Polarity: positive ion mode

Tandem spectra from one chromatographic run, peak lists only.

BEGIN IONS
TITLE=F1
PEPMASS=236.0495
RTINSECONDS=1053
90.9435 11
125.0031 18
136.9504 9
136.9585 10
148.9937 11
155.9993 9
158.9754 21
164.9854 11
175.0165 12
176.9868 100
178.9945 10
193.0294 20
194.9944 22
195.9999 17
END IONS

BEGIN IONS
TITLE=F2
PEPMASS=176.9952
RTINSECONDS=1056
90.9482 32
100.9729 29
114.0606 23
115.9172 18
117.9449 20
118.0846 33
128.0582 22
132.9589 25
132.9934 38
137.0391 100
138.9714 20
152.9549 20
153.9353 17
154.9645 17
END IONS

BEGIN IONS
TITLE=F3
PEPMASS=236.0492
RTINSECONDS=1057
125.0023 21
135.9680 23
146.9714 12
148.9921 32
153.9573 20
158.9760 16
176.0216 12
176.9849 100
177.0059 12
177.9904 16
178.9951 12
193.0322 20
194.9960 37
219.0311 13
END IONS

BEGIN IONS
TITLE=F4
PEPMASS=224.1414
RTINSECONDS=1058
91.0542 99
91.0658 15
93.0700 100
95.0493 14
119.0498 9
121.0645 62
122.0701 15
132.9652 11
140.9545 9
149.0248 20
165.0557 84
166.0584 15
177.9787 10
216.9664 10
END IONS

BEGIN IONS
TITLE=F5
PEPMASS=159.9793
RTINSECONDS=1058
99.9510 28
100.9575 23
107.0263 34
118.9412 25
125.0120 25
131.9697 25
132.9634 44
132.9952 31
141.9613 25
145.9876 28
147.9659 56
148.9732 24
148.9875 100
149.9838 33
END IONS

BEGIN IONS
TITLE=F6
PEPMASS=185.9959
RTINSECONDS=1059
103.0571 25
116.9728 100
117.9799 26
118.9479 26
125.9689 25
131.9810 38
132.9687 26
132.9792 36
133.9910 30
134.9584 33
134.9696 39
136.9504 32
146.9612 40
153.9638 26
END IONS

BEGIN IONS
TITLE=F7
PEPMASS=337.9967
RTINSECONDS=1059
209.8931 37
214.8962 54
215.9024 100
221.9158 57
226.8944 65
235.8931 42
252.8707 36
254.8906 34
266.9111 38
272.8492 45
275.8898 29
295.8990 43
295.9221 31
298.8832 33
END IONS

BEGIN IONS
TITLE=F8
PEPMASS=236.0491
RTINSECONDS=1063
100.9706 11
117.9715 9
118.9419 14
125.0028 24
131.9732 14
135.9686 15
136.9547 12
148.9919 13
152.9998 12
162.9679 9
176.9853 100
193.0314 25
194.9949 31
216.9145 8
END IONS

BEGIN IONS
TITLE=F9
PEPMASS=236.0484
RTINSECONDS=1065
102.9468 17
125.0056 31
125.9603 17
132.9969 12
137.0705 10
148.9910 18
153.9613 10
162.9711 14
164.9752 11
165.0331 12
175.0156 11
176.9858 100
193.0291 18
194.9972 20
END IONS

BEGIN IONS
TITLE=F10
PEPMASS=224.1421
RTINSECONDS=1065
77.0376 7
91.0549 23
93.0701 30
103.0537 16
108.0423 6
119.0517 20
119.9518 8
120.0528 10
121.0642 34
121.0811 6
165.0562 100
185.9783 7
188.9651 6
220.8757 6
END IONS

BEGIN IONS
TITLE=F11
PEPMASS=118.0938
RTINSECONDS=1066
80.0603 8
87.0025 31
90.9004 21
90.9486 18
96.0084 28
96.0324 31
98.9298 28
105.0496 25
106.0152 33
111.9872 48
113.9628 61
115.9452 24
116.1084 38
118.0954 100
END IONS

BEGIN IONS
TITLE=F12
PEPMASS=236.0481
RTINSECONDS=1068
105.0716 7
117.9649 8
125.0059 15
132.9976 10
135.9643 11
136.9548 13
153.9542 11
165.9786 12
175.0075 11
176.9862 100
177.9767 12
193.0388 17
194.9952 31
225.8872 11
END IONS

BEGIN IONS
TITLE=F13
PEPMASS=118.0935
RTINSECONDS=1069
72.9379 68
76.9355 58
87.0025 65
90.9500 73
96.0324 100
97.9744 95
102.0587 73
104.0213 95
105.0088 55
105.0449 95
105.0653 40
108.0264 60
108.9576 35
114.0442 30
END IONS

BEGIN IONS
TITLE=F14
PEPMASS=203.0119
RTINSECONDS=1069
100.9760 25
110.9399 25
113.9704 36
120.9605 48
131.9760 100
131.9915 27
132.9952 31
136.9558 53
148.9881 44
151.0788 31
154.9626 46
158.9739 35
159.9705 39
177.9808 26
END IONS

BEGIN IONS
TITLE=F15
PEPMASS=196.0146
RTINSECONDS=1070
96.9362 17
102.9452 19
107.0500 49
125.0035 22
135.0474 100
135.9455 23
138.0688 18
140.9545 25
148.9806 22
158.0786 22
162.9953 16
186.9315 25
194.1166 72
194.1275 20
END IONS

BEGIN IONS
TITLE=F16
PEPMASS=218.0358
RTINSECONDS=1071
88.9684 15
90.9468 14
100.9677 19
130.9786 17
132.9931 28
136.9542 63
148.9877 34
153.9563 35
154.9646 21
159.9712 27
176.9870 100
177.9899 14
194.9959 27
195.0121 14
END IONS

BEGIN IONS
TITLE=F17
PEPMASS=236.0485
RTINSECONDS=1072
117.9658 17
135.9431 28
135.9696 16
153.0033 20
153.9543 30
158.9732 25
158.9864 18
173.0104 17
175.0177 19
176.9847 100
177.9840 34
180.9802 22
194.9964 20
219.0334 25
END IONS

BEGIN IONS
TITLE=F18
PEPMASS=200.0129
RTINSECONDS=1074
84.9629 40
100.9660 21
113.9630 23
125.9627 22
130.9669 30
131.9741 34
131.9960 20
134.9780 20
146.9622 19
148.9888 24
154.9645 18
159.9686 100
163.9995 17
176.9848 27
END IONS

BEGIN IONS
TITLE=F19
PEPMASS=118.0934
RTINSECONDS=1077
87.0068 61
95.9740 44
96.0370 43
96.0505 52
98.0213 15
103.0167 52
106.0120 24
111.9808 63
113.9630 100
END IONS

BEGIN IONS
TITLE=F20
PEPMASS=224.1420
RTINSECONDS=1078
79.0537 12
91.0542 46
91.0598 29
93.0696 32
103.0556 15
108.9688 8
119.0481 11
121.0667 33
149.0274 8
165.0574 100
166.0578 20
179.1037 10
203.9388 9
222.1083 8
END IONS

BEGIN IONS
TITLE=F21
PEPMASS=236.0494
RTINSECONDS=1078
125.0023 21
132.9917 13
135.9455 30
136.9486 12
148.9788 13
148.9896 23
153.9576 38
159.0115 15
161.9865 15
166.9889 12
170.8826 12
176.9848 100
179.9940 15
194.9973 35
END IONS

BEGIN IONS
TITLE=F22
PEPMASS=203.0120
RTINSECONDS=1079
95.0852 23
105.9356 45
113.9625 26
116.9748 44
118.9780 25
125.9655 23
130.9780 28
134.9834 24
138.9895 25
148.9923 53
154.9653 46
159.9722 100
176.9842 77
177.9542 44
END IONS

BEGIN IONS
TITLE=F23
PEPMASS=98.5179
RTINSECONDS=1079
70.7335 17
74.2485 17
96.5312 100
97.0100 86
END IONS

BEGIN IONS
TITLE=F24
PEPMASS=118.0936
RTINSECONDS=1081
72.9366 33
88.0465 38
113.9723 29
114.0410 36
118.0968 100
END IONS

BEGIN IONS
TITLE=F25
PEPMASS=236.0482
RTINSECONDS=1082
90.9490 10
125.0029 21
130.9808 10
135.9468 12
136.9695 13
153.9570 11
176.0906 8
176.9857 100
188.9335 8
194.9940 21
200.0033 8
206.9349 12
212.9933 10
219.0368 9
END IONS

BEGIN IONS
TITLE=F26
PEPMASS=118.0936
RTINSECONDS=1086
74.9360 18
103.0649 51
113.9642 89
115.9690 100
END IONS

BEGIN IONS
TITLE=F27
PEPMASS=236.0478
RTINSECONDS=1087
119.9819 9
125.0056 30
135.9821 15
139.0147 16
153.0022 27
153.9543 8
154.0055 13
158.9788 12
171.0347 8
176.9848 100
194.9897 13
195.0015 9
226.0244 10
233.8936 9
END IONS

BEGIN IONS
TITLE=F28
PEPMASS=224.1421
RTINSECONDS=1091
85.0263 14
91.0545 90
93.0699 95
103.0565 30
119.0147 14
119.0499 29
121.0656 60
129.0701 14
149.0235 34
155.9972 14
165.0565 100
166.0606 46
178.1217 13
201.0525 18
END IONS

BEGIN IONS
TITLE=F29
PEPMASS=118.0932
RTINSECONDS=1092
74.0955 47
84.0635 12
96.0340 63
105.0386 52
106.9424 37
107.0225 100
111.9662 52
113.9631 72
END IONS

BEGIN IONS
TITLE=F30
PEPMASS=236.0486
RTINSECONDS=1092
97.0105 42
105.0339 25
106.9920 83
108.9608 29
116.9652 46
125.0035 51
130.9675 24
148.1112 25
153.9546 68
161.9862 35
175.0173 54
176.9850 100
193.0316 39
194.9865 40
END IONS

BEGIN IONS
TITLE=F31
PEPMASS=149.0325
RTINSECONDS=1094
78.6000 14
82.2446 14
112.8231 21
116.9711 74
121.0260 100
END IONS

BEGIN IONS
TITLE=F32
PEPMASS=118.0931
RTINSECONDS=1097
80.9448 50
88.9408 57
102.9499 55
107.0216 100
113.9639 95
END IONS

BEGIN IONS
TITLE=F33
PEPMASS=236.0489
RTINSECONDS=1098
106.9912 44
130.0843 18
135.9440 48
152.9928 26
153.9556 38
158.9728 62
158.9831 52
167.0063 19
175.0197 31
176.9855 100
176.9984 79
177.0179 33
193.0340 28
194.9942 96
END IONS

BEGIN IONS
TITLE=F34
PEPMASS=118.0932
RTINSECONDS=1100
82.1031 18
89.0881 32
105.0371 100
115.0354 26
END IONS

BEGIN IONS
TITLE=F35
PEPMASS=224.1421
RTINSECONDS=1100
77.0430 15
91.0534 47
92.0600 16
93.0714 100
94.0447 16
103.0525 27
119.0481 26
121.0642 40
121.0809 32
131.9504 18
149.0217 21
165.0572 71
165.0737 40
166.0762 15
END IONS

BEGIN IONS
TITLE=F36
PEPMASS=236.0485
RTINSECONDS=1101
121.0693 14
125.0023 35
135.9401 29
135.9508 28
135.9668 21
153.0004 27
153.9568 18
158.9687 23
167.0621 15
175.0186 23
176.9863 100
177.0132 40
193.0324 21
195.0015 25
END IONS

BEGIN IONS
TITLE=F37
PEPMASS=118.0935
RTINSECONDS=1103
95.9305 43
102.9499 94
108.9592 60
111.9662 74
113.9625 51
114.0410 100
END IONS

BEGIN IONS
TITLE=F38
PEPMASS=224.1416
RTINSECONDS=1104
81.0357 10
91.0566 25
93.0708 28
103.0534 14
119.0481 10
121.0637 47
122.0702 11
122.0871 10
156.9796 13
165.0568 100
166.0604 19
177.9542 10
195.0036 10
224.1437 21
END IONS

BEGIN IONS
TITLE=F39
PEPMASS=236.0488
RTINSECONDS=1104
90.9479 38
106.9883 47
125.0031 69
132.9943 34
135.9702 100
143.0132 47
148.9873 47
153.9552 43
162.9689 41
176.9849 80
178.9889 34
193.0228 90
194.0353 35
194.9974 42
END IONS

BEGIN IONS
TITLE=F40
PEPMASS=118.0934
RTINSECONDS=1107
73.0150 21
102.0541 93
111.9856 100
END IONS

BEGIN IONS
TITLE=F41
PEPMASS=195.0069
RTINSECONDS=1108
89.0419 21
91.9235 5
107.9023 18
135.0444 100
136.0508 24
138.0688 20
171.0067 26
183.1334 4
188.9462 18
190.9864 16
END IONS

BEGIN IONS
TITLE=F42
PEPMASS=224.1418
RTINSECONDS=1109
90.0442 13
91.0549 87
93.0686 58
93.0807 12
107.0469 23
119.0484 23
121.0671 35
148.9638 12
161.9670 13
165.0579 100
166.0584 12
185.9888 13
195.0015 14
206.0815 19
END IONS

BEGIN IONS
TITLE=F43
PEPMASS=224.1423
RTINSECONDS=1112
81.0357 12
91.0548 79
93.0698 53
102.0433 24
105.0480 17
113.9625 12
121.0661 74
121.0929 12
122.0685 12
150.0588 16
165.0565 100
166.0593 26
168.9331 15
222.1106 13
END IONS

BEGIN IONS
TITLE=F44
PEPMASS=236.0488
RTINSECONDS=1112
90.9471 23
120.0222 12
125.0959 12
136.9578 25
145.9672 12
151.0167 13
153.9570 24
158.9845 12
161.9874 25
175.0146 15
176.9870 100
177.9889 20
193.0328 27
194.9995 15
END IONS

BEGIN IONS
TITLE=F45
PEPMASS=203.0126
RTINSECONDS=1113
84.9610 57
88.9812 26
90.9480 44
109.0311 27
113.9609 37
125.0035 26
136.9566 36
147.0530 27
148.9791 66
154.9664 33
159.9723 100
164.9497 26
187.0780 32
187.9606 32
END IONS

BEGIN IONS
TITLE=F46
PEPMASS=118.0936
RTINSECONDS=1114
70.8946 16
72.9326 70
88.9350 70
97.9713 68
110.0003 62
116.0689 100
END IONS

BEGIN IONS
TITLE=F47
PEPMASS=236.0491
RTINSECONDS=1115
125.0035 94
125.0206 19
131.0043 19
135.9754 29
139.0184 21
148.9919 30
152.9966 35
153.9504 34
153.9602 30
176.0378 21
176.9865 79
193.0264 100
194.9913 81
195.0036 21
END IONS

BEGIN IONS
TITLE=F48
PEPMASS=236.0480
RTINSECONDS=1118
105.9711 16
125.0052 19
130.9780 14
148.9927 39
153.9569 31
158.9721 28
175.0159 36
175.9769 18
176.9845 100
177.9859 27
191.0097 15
193.0313 15
194.9958 40
199.9989 15
END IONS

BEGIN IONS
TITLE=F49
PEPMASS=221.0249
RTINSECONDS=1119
117.9402 48
118.9405 39
121.0642 27
125.9603 36
131.9733 28
135.9450 50
136.9551 83
148.9871 60
149.0162 40
153.9570 100
154.9613 98
159.9607 25
162.9700 66
163.0398 39
END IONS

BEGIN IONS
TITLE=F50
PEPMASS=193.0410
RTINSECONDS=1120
84.9585 19
105.0700 31
107.0519 48
122.0973 25
123.9633 17
133.0658 32
135.0433 100
135.0537 71
135.1399 18
136.0544 26
138.0652 20
138.9408 10
159.0772 28
172.9520 22
END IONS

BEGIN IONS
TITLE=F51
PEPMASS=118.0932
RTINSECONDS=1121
89.9687 18
91.0523 100
91.0698 36
113.9625 73
114.0443 97
END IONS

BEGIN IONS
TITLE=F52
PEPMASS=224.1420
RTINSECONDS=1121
79.0553 14
89.0433 16
91.0554 88
92.0589 57
93.0701 100
103.0540 15
115.9650 16
119.0505 56
121.0652 62
133.1012 19
163.1126 16
165.0576 88
186.9462 14
216.9213 18
END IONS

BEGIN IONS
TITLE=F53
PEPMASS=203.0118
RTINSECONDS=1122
72.9339 27
84.9585 27
98.0653 28
103.9433 30
105.9585 25
106.9456 33
118.9379 31
120.9598 26
129.9579 36
132.9927 42
136.9534 100
148.9657 33
165.0382 30
176.9845 55
END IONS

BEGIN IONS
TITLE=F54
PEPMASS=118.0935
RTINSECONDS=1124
98.9755 97
110.9625 97
113.9674 70
115.9633 97
116.0722 100
END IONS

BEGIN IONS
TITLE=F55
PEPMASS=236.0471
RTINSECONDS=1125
93.0778 19
97.0071 33
125.0010 67
132.9581 16
143.1274 16
153.9573 41
161.9982 18
162.9699 25
175.0240 26
175.1149 16
176.9872 100
193.0356 37
194.9962 26
222.0947 19
END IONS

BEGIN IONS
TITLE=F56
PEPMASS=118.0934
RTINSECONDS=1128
92.0483 100
105.0434 80
END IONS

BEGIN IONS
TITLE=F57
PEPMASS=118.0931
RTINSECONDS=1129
73.9652 19
88.9350 78
104.0292 19
105.0481 100
END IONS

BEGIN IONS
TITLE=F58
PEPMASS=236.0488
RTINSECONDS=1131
97.0062 37
100.9699 14
125.0023 88
125.0189 12
135.9669 13
136.9415 12
136.9684 21
153.9612 27
154.9608 21
158.9733 22
175.0146 18
176.9855 100
191.0076 14
226.8980 26
END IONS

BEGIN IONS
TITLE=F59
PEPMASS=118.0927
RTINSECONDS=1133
105.0167 100
105.0418 45
105.1140 39
108.9576 94
111.9597 48
END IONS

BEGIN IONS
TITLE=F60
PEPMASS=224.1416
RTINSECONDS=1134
79.0574 27
91.0543 58
93.0704 100
94.0729 16
95.0494 26
103.0634 16
118.9797 19
121.0652 97
121.0752 37
155.0122 19
165.0556 64
165.0815 18
166.0595 32
201.0352 17
END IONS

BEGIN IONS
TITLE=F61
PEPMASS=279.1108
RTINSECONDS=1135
118.9776 14
136.9549 15
148.9910 25
149.0238 100
153.9547 28
176.9845 95
177.9866 19
178.9923 19
179.0042 20
194.9963 17
196.0033 17
197.0097 18
200.0053 13
236.0351 16
END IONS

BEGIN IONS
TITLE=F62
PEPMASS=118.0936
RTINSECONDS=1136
81.0592 3
93.9230 4
108.0265 11
108.9528 12
112.9744 9
118.0901 100
END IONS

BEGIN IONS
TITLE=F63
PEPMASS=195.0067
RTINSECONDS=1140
106.9932 24
107.0486 23
125.0087 15
131.9997 26
135.0457 100
135.0564 21
138.0643 47
148.0237 15
166.8307 4
175.0319 4
END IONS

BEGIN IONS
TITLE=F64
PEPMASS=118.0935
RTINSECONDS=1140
89.9383 93
108.0312 100
113.9610 97
END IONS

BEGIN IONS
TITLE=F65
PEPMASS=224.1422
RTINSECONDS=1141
91.0572 33
92.0561 23
93.0684 43
93.0808 8
97.0071 8
104.9634 8
116.9728 9
118.0415 8
121.0667 15
149.0256 10
165.0562 100
165.0780 19
166.0580 12
203.9411 9
END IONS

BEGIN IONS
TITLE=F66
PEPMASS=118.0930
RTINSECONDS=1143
72.9405 76
84.9360 18
96.0400 100
102.0557 55
110.0100 92
113.9642 79
END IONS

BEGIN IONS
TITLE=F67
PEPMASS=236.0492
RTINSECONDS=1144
97.0086 30
117.9613 44
118.9430 29
125.0030 86
133.9716 31
134.9639 36
136.9451 29
171.0248 33
174.0268 36
175.0198 73
176.9843 88
177.0015 60
193.0315 100
208.0143 34
END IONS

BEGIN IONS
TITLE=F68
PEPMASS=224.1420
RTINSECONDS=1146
77.0377 13
79.0545 29
91.0541 34
93.0709 79
93.0896 12
94.0744 12
120.0556 24
121.0682 53
165.0363 13
165.0571 100
165.0756 13
169.0367 14
202.9781 12
204.0701 15
END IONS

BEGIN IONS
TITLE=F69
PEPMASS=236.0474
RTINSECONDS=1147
106.9913 23
125.0028 100
135.9685 49
143.0129 28
148.9966 28
153.9810 30
159.1043 20
175.0202 55
176.9848 89
177.0019 20
193.0311 56
194.9952 19
206.9361 20
219.0301 19
END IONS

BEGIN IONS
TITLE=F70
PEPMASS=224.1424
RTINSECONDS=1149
79.0547 20
91.0544 24
93.0699 40
94.0714 10
102.9469 8
103.0514 14
119.0515 8
121.0588 21
121.0661 28
121.0761 8
125.0018 11
135.0404 9
140.9764 8
165.0556 100
END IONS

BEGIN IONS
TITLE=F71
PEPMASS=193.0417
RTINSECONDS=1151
82.9765 6
89.9630 9
106.9647 9
106.9916 11
107.0482 27
117.9584 13
135.0431 100
138.0653 15
144.9537 7
149.1284 9
162.8372 8
176.1151 11
179.9448 13
188.9253 13
END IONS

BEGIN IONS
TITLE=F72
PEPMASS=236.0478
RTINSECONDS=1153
84.9600 10
90.9453 12
119.9820 11
121.0677 10
125.0039 51
132.9618 11
135.9474 10
153.0015 14
153.9577 39
176.9867 100
176.9990 23
193.0329 24
193.0718 13
194.9963 12
END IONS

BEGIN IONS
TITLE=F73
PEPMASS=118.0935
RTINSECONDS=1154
103.8965 10
105.0403 100
106.9425 49
108.9769 15
113.9643 21
END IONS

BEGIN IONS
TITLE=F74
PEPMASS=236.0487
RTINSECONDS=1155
114.9898 31
125.0056 73
132.9635 18
134.9835 18
135.9699 21
136.9559 24
152.9983 64
153.9572 61
175.0210 55
176.9857 100
179.0035 18
192.0076 19
193.0273 48
195.0039 38
END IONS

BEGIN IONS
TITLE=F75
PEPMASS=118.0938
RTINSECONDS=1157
78.1123 14
91.0538 29
96.0100 81
102.9484 69
105.0387 83
105.1297 79
114.0395 100
END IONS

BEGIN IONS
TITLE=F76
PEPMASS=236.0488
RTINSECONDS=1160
89.9412 17
125.0028 67
130.0093 15
134.9907 22
135.9635 16
152.9997 41
153.0110 28
153.9550 15
161.9847 15
175.0165 25
176.9845 100
177.9924 25
193.0332 57
194.9947 29
END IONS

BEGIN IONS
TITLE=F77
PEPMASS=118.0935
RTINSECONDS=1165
88.0438 100
105.0340 79
112.1008 28
END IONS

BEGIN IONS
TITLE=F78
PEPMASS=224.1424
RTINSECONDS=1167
78.0447 7
91.0536 34
93.0698 60
94.0745 9
99.0045 10
100.9915 9
106.9473 8
106.9932 9
119.0462 16
121.0709 34
134.0106 8
156.9606 9
165.0547 100
186.9485 8
END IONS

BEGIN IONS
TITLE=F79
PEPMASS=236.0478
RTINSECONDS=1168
72.9361 38
97.0041 23
104.9509 22
125.0025 100
130.9641 23
135.9718 31
152.9946 52
162.9838 21
168.9433 26
173.0851 24
176.9900 55
179.0048 46
193.0308 90
195.0381 34
END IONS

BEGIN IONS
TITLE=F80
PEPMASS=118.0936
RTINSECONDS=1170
85.8697 14
104.0199 86
105.0356 91
109.9411 31
112.9647 45
115.0405 100
END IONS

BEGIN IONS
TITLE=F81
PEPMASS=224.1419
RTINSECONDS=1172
79.0559 16
82.0574 11
89.0420 10
91.0541 47
93.0677 35
93.0743 36
100.9930 11
103.0576 26
119.0486 24
121.0643 82
122.0698 20
149.0294 17
165.0576 100
166.0604 26
END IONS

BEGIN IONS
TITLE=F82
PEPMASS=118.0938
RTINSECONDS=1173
75.1018 18
90.9501 56
91.0553 76
95.1062 32
108.0393 100
END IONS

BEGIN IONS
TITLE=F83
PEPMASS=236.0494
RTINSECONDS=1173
106.9938 37
117.9592 26
125.0047 39
125.0134 47
148.9921 16
153.0004 39
153.9593 23
169.0328 15
176.9849 100
177.9882 18
193.0319 44
193.9941 17
209.0114 15
216.0429 23
END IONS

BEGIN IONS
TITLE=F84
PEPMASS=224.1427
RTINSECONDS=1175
77.0391 9
79.0650 8
91.0547 52
93.0696 100
119.0533 9
121.0645 71
134.9711 9
139.0167 9
149.0220 10
165.0443 18
165.0573 72
165.0739 18
166.0606 9
179.1245 9
END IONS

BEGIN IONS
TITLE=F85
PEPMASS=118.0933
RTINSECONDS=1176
72.0699 16
98.0154 84
104.0605 73
112.9664 76
114.0510 100
END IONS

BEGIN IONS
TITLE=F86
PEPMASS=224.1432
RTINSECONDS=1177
91.0565 33
92.0998 7
93.0700 64
94.0738 12
103.0542 7
119.0449 7
121.0660 25
121.0796 7
134.0957 7
145.0097 12
149.0612 8
156.0758 8
165.0549 100
166.0555 12
END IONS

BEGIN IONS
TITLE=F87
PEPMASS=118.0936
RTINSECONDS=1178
76.9343 100
88.9323 82
113.9660 54
END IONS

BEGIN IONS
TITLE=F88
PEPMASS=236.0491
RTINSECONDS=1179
89.9616 18
97.0090 30
114.9887 23
125.0032 64
130.9788 49
152.9981 33
156.0108 18
175.0222 48
176.9835 100
177.0306 19
183.9072 23
191.0004 28
193.0258 56
194.9939 42
END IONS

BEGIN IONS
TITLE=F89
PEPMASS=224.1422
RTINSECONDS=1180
91.0553 62
92.0572 8
93.0700 23
93.0824 15
94.0745 8
103.0537 13
105.0357 13
118.0499 8
120.0509 8
121.0640 52
122.0670 8
125.0054 8
165.0540 100
224.1416 19
END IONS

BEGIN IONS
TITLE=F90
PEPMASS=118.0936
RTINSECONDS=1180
72.9432 21
92.0528 96
105.0388 100
END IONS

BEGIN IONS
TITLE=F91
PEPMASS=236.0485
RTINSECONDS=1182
118.9423 21
125.0030 100
135.9689 14
148.9911 28
151.9572 17
152.9987 15
154.9664 24
175.0194 24
176.9736 28
176.9848 36
178.0484 14
178.9688 15
179.0036 17
193.0334 45
END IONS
